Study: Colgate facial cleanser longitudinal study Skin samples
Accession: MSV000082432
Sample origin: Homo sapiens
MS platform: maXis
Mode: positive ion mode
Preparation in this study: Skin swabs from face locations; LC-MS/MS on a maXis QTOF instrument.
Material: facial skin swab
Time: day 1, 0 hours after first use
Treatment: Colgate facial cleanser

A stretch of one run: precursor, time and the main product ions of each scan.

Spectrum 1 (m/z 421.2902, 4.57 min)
strong (>30%): 421.291 403.279
medium (5-30%): 341.192 229.134 311.186 377.198 419.277 288.154 419.252 310.180

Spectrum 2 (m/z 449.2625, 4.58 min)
strong (>30%): 449.263
weak (<5%): 447.273 431.250 447.252 157.094 238.080 173.130 125.095 93.071 189.118

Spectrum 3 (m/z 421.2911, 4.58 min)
strong (>30%): 421.290 419.250
medium (5-30%): 419.197 347.257 403.287 305.177 265.144 402.270 376.261 207.132

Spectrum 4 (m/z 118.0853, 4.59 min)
strong (>30%): 118.086
medium (5-30%): 117.070 118.124

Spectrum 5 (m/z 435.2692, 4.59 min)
strong (>30%): 435.273 433.257
medium (5-30%): 229.149 243.137 290.207 319.182 274.147 362.198 399.230 381.133

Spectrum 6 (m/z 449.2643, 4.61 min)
strong (>30%): 449.264
medium (5-30%): 311.186 407.155 139.055 95.082 431.254 180.136 273.149 93.040 149.057

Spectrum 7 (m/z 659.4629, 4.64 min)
strong (>30%): 365.277
medium (5-30%): 240.232 366.283 307.264 262.216 344.291 235.151 245.149 344.316 365.044

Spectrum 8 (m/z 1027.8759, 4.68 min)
strong (>30%): 240.231 343.295
medium (5-30%): 686.581 685.571 241.234 169.083 278.212 344.295 345.292 193.123

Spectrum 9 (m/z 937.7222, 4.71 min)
strong (>30%): 240.232 343.293 685.585
medium (5-30%): 686.584 643.303 349.112 241.234 344.296 367.128 331.100

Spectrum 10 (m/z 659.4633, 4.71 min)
strong (>30%): 365.275
medium (5-30%): 240.230 366.283 262.213 307.279 367.279 176.076 275.159 96.058 633.119

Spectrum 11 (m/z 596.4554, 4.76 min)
strong (>30%): 302.268
medium (5-30%): 284.259 266.250 303.272 236.236 143.106 200.200 93.075

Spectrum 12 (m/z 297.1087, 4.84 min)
strong (>30%): 297.109
medium (5-30%): 279.198 125.140 109.065 177.165 139.148 237.219 201.170 279.233 177.084

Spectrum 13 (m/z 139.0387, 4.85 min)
strong (>30%): 139.036 121.027

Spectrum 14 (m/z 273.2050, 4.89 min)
strong (>30%): 273.204
medium (5-30%): 195.133 271.139 257.229 133.104 271.257

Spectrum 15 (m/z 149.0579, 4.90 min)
strong (>30%): 149.058
medium (5-30%): 105.032

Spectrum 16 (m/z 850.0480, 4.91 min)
strong (>30%): 808.000 850.042
medium (5-30%): 809.002 563.963 675.978
weak (<5%): 245.933

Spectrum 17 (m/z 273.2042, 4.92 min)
strong (>30%): 165.126 120.956 254.247 173.141 104.068 168.107 159.117 255.249 211.205 227.129

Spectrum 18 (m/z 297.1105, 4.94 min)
strong (>30%): 297.109
medium (5-30%): 257.245 133.100 181.077 177.163 251.239 280.204 261.190 157.085 188.151

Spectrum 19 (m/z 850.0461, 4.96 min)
strong (>30%): 808.000 850.046
medium (5-30%): 809.003 675.975 543.947 299.925 471.963 245.938
weak (<5%): 635.968 563.958

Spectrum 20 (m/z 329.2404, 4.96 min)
strong (>30%): 329.239 130.049 174.989 147.077 98.983 129.065 311.229 183.175
medium (5-30%): 292.273 176.987

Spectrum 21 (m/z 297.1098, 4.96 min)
strong (>30%): 297.113 257.247 280.266 133.065
medium (5-30%): 279.237 281.268 99.081 277.185 195.131 191.135

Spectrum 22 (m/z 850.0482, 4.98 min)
strong (>30%): 808.007 850.051
medium (5-30%): 808.993 675.981 563.980 451.950 299.928 655.955 337.940 228.913

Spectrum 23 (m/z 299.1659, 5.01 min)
strong (>30%): 280.264 299.165
medium (5-30%): 281.265 107.051 241.227 262.251 250.251 199.039 257.247 279.193

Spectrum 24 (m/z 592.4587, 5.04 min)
strong (>30%): 316.282 280.262
medium (5-30%): 317.287 298.272 281.268 239.199 214.217 262.249 165.092 281.247

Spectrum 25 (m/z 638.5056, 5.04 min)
strong (>30%): 316.281 280.261 331.155
medium (5-30%): 298.272 332.151 250.253 281.257 317.288 345.204 339.271

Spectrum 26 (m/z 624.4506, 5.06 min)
strong (>30%): 316.284 622.028 331.156 280.261
medium (5-30%): 298.273 317.285 148.987 248.236 250.253 540.007

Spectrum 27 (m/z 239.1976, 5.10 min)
strong (>30%): 239.196
medium (5-30%): 95.084 163.080 109.102 221.190 223.162 125.089 178.168

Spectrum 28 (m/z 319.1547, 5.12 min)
strong (>30%): 239.199
medium (5-30%): 240.204 299.199 83.080 257.204 281.259 277.180 293.212 193.084 300.292

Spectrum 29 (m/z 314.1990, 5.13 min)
strong (>30%): 149.058 234.247 217.216 197.092 279.193 295.228 147.115 115.066 163.107 204.091

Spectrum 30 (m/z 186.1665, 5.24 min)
strong (>30%): 128.105 156.138 142.120
medium (5-30%): 182.154 163.042 114.087 161.125 167.094 100.073 170.151
